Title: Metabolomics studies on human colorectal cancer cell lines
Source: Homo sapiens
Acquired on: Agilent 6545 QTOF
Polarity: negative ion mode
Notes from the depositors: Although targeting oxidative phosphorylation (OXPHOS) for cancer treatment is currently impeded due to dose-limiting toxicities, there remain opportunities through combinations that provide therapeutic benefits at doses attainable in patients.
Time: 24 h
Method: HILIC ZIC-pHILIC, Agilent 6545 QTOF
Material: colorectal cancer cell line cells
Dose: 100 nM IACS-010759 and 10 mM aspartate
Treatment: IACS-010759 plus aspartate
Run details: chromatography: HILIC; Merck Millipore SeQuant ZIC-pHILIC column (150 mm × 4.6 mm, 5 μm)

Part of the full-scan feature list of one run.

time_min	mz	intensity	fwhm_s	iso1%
10.91	115.034	7.3e3	24	-
10.91	114.025	4.5e3	22	-
10.91	98.025	2.2e3	28	-
10.92	288.986	7.9e3	27	-
10.93	287.990	2.4e3	28	-
10.93	87.009	2.2e3	40	-
10.94	270.994	6.9e3	28	-
10.94	96.979	3.0e3	70	-
10.95	338.036	6.3e3	26	-
10.95	250.980	2.0e3	11	-
10.96	193.014	3.6e3	16	-
10.96	147.060	2.8e3	11	-
10.96	269.998	1.9e3	13	-
10.98	269.979	3.9e3	24	-
10.98	94.005	1.9e3	26	-
10.99	192.998	7.5e3	24	-
10.99	114.037	2.5e3	14	-
11.00	351.132	8.6e3	24	29
11.00	90.027	6.2e3	30	-
11.00	211.009	2.6e3	23	-
11.01	560.899	7.9e3	16	-
11.01	238.128	3.0e3	119	-
11.01	204.064	3.0e3	28	-
11.01	258.940	2.7e3	62	-
11.01	331.000	2.4e3	12	-
11.02	351.153	4.5e3	22	-
11.02	294.984	3.4e3	6	-
11.02	236.008	2.0e3	16	-
11.03	494.993	3.1e3	18	-
11.03	247.459	2.7e3	8	-
11.03	694.957	2.2e3	185	-
11.03	195.005	1.9e3	11	-
11.03	357.931	1.9e3	149	-
11.04	147.046	5.9e3	26	-
11.04	135.031	3.3e3	24	-
11.04	544.991	2.2e3	7	-
11.04	135.046	1.9e3	24	-
11.05	289.006	4.7e3	22	-
11.05	147.061	3.3e3	13	-
11.07	221.030	4.3e3	21	-
11.07	338.058	3.0e3	17	-
11.11	102.056	2.3e3	28	-
11.12	223.039	2.3e3	22	-
11.14	326.031	3.1e3	152	-
11.18	416.111	2.9e3	18	-
11.18	133.992	1.9e3	64	-
11.20	138.000	2.0e3	17	-
11.21	344.999	3.3e3	15	-
11.21	373.083	2.7e3	63	-
11.21	136.937	2.0e3	89	-
11.22	295.002	2.4e3	46	-
11.23	560.898	7.9e3	11	-
11.23	226.083	2.4e3	25	-
11.23	320.010	2.2e3	19	-
11.25	352.097	5.5e3	38	-
11.25	233.039	1.9e3	24	-
11.26	544.991	2.1e3	6	-
11.28	494.995	2.5e3	5	-
11.29	471.966	2.3e3	24	-
11.31	394.997	3.8e3	14	-
11.31	242.961	2.2e3	74	-
11.34	96.990	2.2e3	20	-
11.35	235.037	1.9e3	6	-
11.35	147.029	1.9e3	32	-
11.38	112.029	2.1e3	66	-
11.40	295.002	2.0e3	18	-
11.44	146.966	5.8e3	30	-
11.44	146.981	3.2e3	29	-
11.45	985.000	4.9e3	713	-
11.45	174.016	3.0e3	22	-
11.48	250.975	1.9e3	9	-
11.53	152.017	2.1e3	18	-
11.54	152.003	4.1e3	22	-
11.55	435.105	6.3e3	8	-
11.55	331.001	2.5e3	11	-
11.56	562.898	3.5e3	4	-
11.57	120.053	4.3e3	27	-
11.57	235.972	2.3e3	39	-
11.58	258.940	2.4e3	18	-
11.61	560.899	7.5e3	9	-
11.61	102.031	1.9e3	27	-
11.65	188.052	2.6e3	74	-
11.67	218.086	5.1e3	24	-
11.67	218.104	3.0e3	18	-
11.71	190.031	5.1e3	237	-
11.71	331.000	2.2e3	8	-
11.73	213.013	7.6e3	25	-
11.75	161.045	2.4e3	27	-
11.75	250.979	2.1e3	23	-
11.75	255.981	1.8e3	27	-
11.76	344.999	4.0e3	90	-
11.76	245.004	2.6e3	137	-
11.78	435.106	5.0e3	5	-
11.79	213.030	4.2e3	27	-
11.80	560.899	7.5e3	3	-
11.80	155.025	6.9e3	30	-
11.80	538.958	1.9e3	101	-
11.81	111.033	6.5e3	28	-
11.81	380.976	3.6e3	244	-
11.81	281.132	2.8e3	24	-
11.81	436.085	2.6e3	7	-
11.83	247.449	3.0e3	5	-
11.84	281.111	4.5e3	26	-
11.84	488.961	2.2e3	227	-
11.84	267.160	2.1e3	57	-
11.85	239.158	4.0e3	194	-
11.85	331.001	2.8e3	10	-
11.85	301.042	2.2e3	18	-
11.85	409.945	2.0e3	29	-
11.87	394.975	8.4e3	683	-
11.88	150.017	8.4e3	26	-
11.88	131.091	7.6e3	22	-
11.88	150.033	4.2e3	26	-
11.88	249.582	1.9e3	9	-
11.89	120.053	4.4e3	9	-
11.90	135.104	2.6e3	25	-
11.90	189.076	2.3e3	28	-
11.90	744.951	1.9e3	74	-
11.91	190.030	5.2e3	16	-
11.91	176.072	3.5e3	23	-
11.92	176.056	7.4e3	20	-
11.92	250.976	2.3e3	51	-
11.93	130.054	4.1e3	26	-
11.95	257.077	4.4e3	20	-
11.95	257.098	2.8e3	20	-
11.95	373.082	2.4e3	27	-
11.97	394.997	4.1e3	36	-
11.98	156.010	2.0e3	27	-
12.01	1049.034	4.1e3	28	-
12.01	238.145	1.8e3	7	-
12.04	544.991	2.5e3	11	-
12.06	120.053	4.2e3	7	-
12.06	379.976	3.0e3	19	-
12.06	96.990	2.1e3	7	-
12.06	224.023	1.9e3	35	-
12.07	131.009	7.9e3	28	-
12.07	131.024	4.4e3	24	-
12.07	436.086	3.2e3	37	-
12.10	190.031	5.4e3	300	-
12.10	208.027	3.0e3	30	-
12.10	173.056	2.3e3	28	-
12.11	560.899	7.3e3	14	-
12.11	391.093	2.2e3	57	-
12.11	95.993	2.2e3	68	-
12.13	126.919	7.3e3	622	-
12.13	303.998	2.1e3	8	-
12.15	84.021	2.5e3	51	-
12.16	188.092	2.2e3	24	-
12.17	194.991	2.0e3	8	-
12.22	140.986	2.2e3	18	-
12.24	416.111	3.2e3	53	-
12.24	96.979	2.9e3	37	-
12.24	138.019	2.1e3	44	-
12.24	436.108	2.0e3	7	-
12.24	235.972	1.9e3	12	-
12.24	140.072	1.8e3	38	-
12.25	253.048	2.5e3	22	-
12.26	120.053	4.5e3	7	-
12.26	394.996	3.8e3	11	-
12.26	325.205	2.6e3	68	-
12.27	267.088	1.9e3	26	-
12.32	144.030	4.3e3	22	-
12.32	144.045	4.2e3	34	-
12.32	147.030	3.6e3	26	-
12.32	298.913	2.0e3	48	-
12.34	247.459	2.6e3	7	-
12.34	544.992	2.4e3	22	-
12.34	178.072	2.2e3	26	-
12.35	60.994	4.7e3	26	-
12.35	331.000	2.6e3	25	-
12.36	285.098	4.3e3	17	-
12.36	267.159	2.4e3	62	-
12.36	170.080	2.2e3	31	-
12.37	295.002	2.1e3	57	-
12.38	283.163	2.1e3	24	-
12.40	154.037	4.0e3	81	-
12.40	285.117	2.7e3	18	-
12.41	131.091	7.6e3	25	-
12.41	418.099	3.6e3	20	-
12.41	61.003	2.5e3	28	-
12.41	238.127	2.4e3	30	-
12.41	693.971	2.1e3	513	-
12.41	293.196	1.9e3	55	-
12.42	304.052	3.6e3	26	-
12.42	126.020	3.0e3	22	-
12.42	223.170	2.5e3	22	-
12.42	189.034	2.5e3	37	-
12.42	208.024	2.0e3	9	-
12.44	258.941	2.2e3	15	-
12.45	281.003	3.2e3	26	-
12.45	66.020	2.3e3	126	-
12.49	168.028	3.4e3	20	-
12.50	320.031	6.8e3	26	-
12.50	116.071	3.7e3	16	-
12.50	87.008	1.9e3	55	-
12.50	139.014	1.9e3	118	-
12.52	389.077	2.1e3	130	-
12.53	315.080	1.8e3	20	-
12.54	84.057	6.9e3	22	-
12.54	72.056	4.3e3	24	-
12.54	104.048	4.0e3	23	-
12.54	231.022	4.0e3	21	-
12.54	203.067	2.7e3	11	-
12.56	373.082	2.4e3	18	-
12.58	104.035	8.6e3	22	-
12.58	173.082	3.8e3	28	-
12.58	293.101	2.0e3	14	-
12.58	60.019	2.0e3	96	-
12.60	223.170	2.9e3	27	-
12.61	394.997	4.0e3	78	-
12.61	331.000	2.6e3	10	-
12.61	117.039	2.2e3	23	-
12.61	173.099	2.1e3	11	-
12.62	435.105	3.6e3	8	-
12.62	603.988	2.7e3	11	-
12.62	176.002	1.8e3	21	-
12.63	112.029	2.0e3	44	-
12.64	397.988	2.3e3	30	-
12.66	1067.045	2.0e3	28	-
12.67	138.018	2.0e3	9	-
12.67	182.065	1.9e3	26	-
12.68	301.121	2.1e3	11	-
12.68	111.014	1.9e3	47	-
12.69	418.076	6.6e3	352	-
12.69	92.026	2.1e3	10	-
12.70	120.053	4.6e3	16	-
12.70	198.971	2.9e3	104	-
12.70	220.936	1.9e3	42	-
12.71	182.049	4.0e3	29	-
12.73	325.205	2.1e3	26	-
12.76	233.039	2.2e3	98	-
12.76	238.128	2.2e3	14	-
12.76	311.188	2.1e3	14	-
12.76	174.960	2.1e3	9	-
12.79	138.017	1.8e3	9	-
12.80	258.940	2.5e3	33	-
12.84	319.097	1.9e3	14	-
12.85	189.040	4.4e3	28	-
12.85	416.111	3.4e3	9	-
12.86	125.005	5.3e3	24	-
12.86	293.113	2.2e3	27	-
12.86	78.967	1.9e3	26	-
12.87	560.899	8.1e3	33	-
12.87	435.106	4.7e3	20	31
12.87	322.030	4.1e3	13	-
12.87	319.076	3.6e3	18	-
12.87	127.026	3.2e3	32	-
12.88	494.993	2.7e3	15	-
12.90	322.009	7.4e3	22	-
12.90	323.008	1.9e3	21	-
12.91	188.035	6.7e3	129	-
12.91	133.991	1.9e3	73	-
12.95	232.943	2.7e3	28	-
12.97	172.085	6.3e3	22	-
12.98	293.196	2.1e3	16	-
12.99	157.066	3.5e3	26	-
12.99	252.034	3.0e3	84	-
13.00	157.049	7.6e3	18	-
13.00	252.015	5.1e3	56	-
13.00	189.083	3.2e3	5	-
13.00	373.082	2.6e3	70	-
13.00	173.072	2.2e3	17	-
13.00	377.047	2.0e3	19	-
13.04	247.448	2.4e3	9	-
13.04	322.029	2.3e3	3	-
13.05	311.188	2.9e3	53	-
13.05	155.045	2.1e3	30	-
13.06	225.064	3.4e3	25	-
13.06	96.990	2.4e3	9	-
13.06	325.205	2.3e3	8	-
13.06	250.975	1.9e3	41	-
13.11	187.097	3.0e3	23	-
13.11	158.028	2.0e3	20	-
13.12	113.036	7.0e3	18	-
13.14	192.050	3.7e3	34	-
13.14	494.994	2.8e3	8	-
13.14	784.146	2.0e3	21	-
13.15	344.998	3.1e3	8	-
13.17	113.060	2.8e3	37	-
13.20	174.955	3.7e3	30	-
13.21	352.097	7.7e3	44	-
13.21	170.997	6.3e3	172	-
13.21	326.053	1.9e3	14	-
13.22	365.998	2.6e3	27	-
13.23	151.041	7.5e3	24	-
13.24	115.934	2.7e3	214	-
13.28	353.100	2.1e3	50	-
13.30	418.098	3.2e3	12	-
13.30	201.076	2.3e3	24	-
13.31	219.098	2.5e3	16	-
13.31	325.204	2.4e3	13	55
13.31	78.968	2.1e3	27	-
13.31	217.072	1.8e3	12	-
13.32	174.958	3.9e3	9	-
13.32	344.999	3.1e3	65	-
13.32	100.934	3.0e3	94	-
13.32	258.940	2.6e3	14	-
13.32	145.050	1.9e3	35	-
13.33	166.070	4.4e3	159	-
13.33	526.039	2.1e3	30	-
13.34	352.097	7.6e3	4	-
13.34	330.980	4.9e3	348	-
13.34	416.110	3.6e3	9	-
13.34	444.996	3.1e3	10	-
13.34	138.942	2.2e3	91	-
13.34	478.066	1.9e3	3	-
13.35	411.088	2.4e3	55	-
13.35	84.009	2.2e3	18	-
13.38	313.952	3.3e3	18	-
13.39	215.055	2.4e3	26	-
13.40	99.045	2.0e3	47	-
13.42	135.046	2.4e3	24	-
13.42	544.992	2.0e3	15	-
13.46	352.097	8.6e3	12	-
13.47	310.902	2.1e3	14	-
13.48	115.921	5.1e3	227	-
13.48	179.051	3.8e3	24	-
13.48	250.977	1.9e3	6	-
13.50	120.053	4.7e3	38	-
13.50	326.031	3.2e3	45	-
13.52	179.035	6.9e3	24	-
13.53	560.898	7.7e3	18	-
13.53	336.897	3.0e3	83	-
13.55	325.205	2.8e3	11	-
13.55	603.985	2.6e3	11	-
13.55	244.906	2.2e3	64	-
13.55	78.968	1.9e3	12	-
13.58	1005.008	2.6e3	638	-
13.58	353.102	2.0e3	9	-
13.60	331.001	2.3e3	6	-
13.60	180.036	2.2e3	27	-
13.61	326.030	3.0e3	18	-
13.62	310.900	2.1e3	28	-
13.64	313.951	3.3e3	17	-
13.65	132.923	5.2e3	216	-
13.65	189.076	2.2e3	33	-
13.65	143.035	2.0e3	28	-
13.68	84.009	2.0e3	15	-
13.69	132.938	2.9e3	122	-
13.70	352.097	8.3e3	23	-
13.70	411.089	2.5e3	18	-
13.70	471.966	1.9e3	39	-
13.71	188.093	2.0e3	57	-
13.74	174.971	2.7e3	28	-
13.74	325.203	2.5e3	5	-
13.74	331.000	2.2e3	3	-
13.74	358.879	1.9e3	32	-
13.75	300.041	3.7e3	25	-
13.75	231.005	3.3e3	21	-
13.75	320.895	2.0e3	149	-
13.76	380.998	2.2e3	27	-
13.77	174.957	4.1e3	34	-
13.77	526.039	2.8e3	27	-
13.77	326.053	2.1e3	12	-
13.79	560.901	7.1e3	10	-
13.79	494.995	2.3e3	8	-
13.79	156.945	2.3e3	14	-
13.79	127.948	2.2e3	41	-
13.79	280.902	2.0e3	70	-
13.80	313.951	3.4e3	15	-
13.80	258.940	2.7e3	16	-
13.82	174.955	4.2e3	13	-
13.82	416.111	2.8e3	26	-
13.83	293.177	2.5e3	5	-
13.83	373.086	2.0e3	9	-
13.84	155.962	1.9e3	36	-
13.86	204.913	2.8e3	97	-
13.86	329.116	2.1e3	281	-
13.88	544.991	2.1e3	7	-
13.90	603.987	2.8e3	3	-
13.91	325.205	2.1e3	14	-
13.96	111.017	2.0e3	19	-
13.97	233.078	2.9e3	18	-
13.99	143.046	3.6e3	22	-
13.99	247.455	2.4e3	4	-
14.00	247.447	2.4e3	5	-
14.01	394.997	3.5e3	18	-
14.01	105.020	2.8e3	25	-
14.01	228.932	2.6e3	91	-
14.01	156.065	2.4e3	18	-
14.02	255.133	2.2e3	18	-
14.02	197.956	2.1e3	10	-
14.04	117.075	5.6e3	24	-
14.04	326.031	2.4e3	22	-
14.05	149.060	5.8e3	22	-
14.06	159.066	3.2e3	26	-
14.06	159.082	2.3e3	23	-
14.08	296.073	4.3e3	21	-
14.08	290.036	2.8e3	24	-
14.08	416.111	2.5e3	30	-
14.08	139.015	2.4e3	46	-
14.08	544.991	2.4e3	11	-
14.08	116.929	2.2e3	42	-
14.08	694.953	1.9e3	3	-
14.10	560.899	7.0e3	12	-
14.10	169.098	2.7e3	37	-
14.11	198.971	3.6e3	94	-
14.11	247.460	2.3e3	7	-
14.11	267.159	2.0e3	62	-
14.13	353.100	2.6e3	39	-
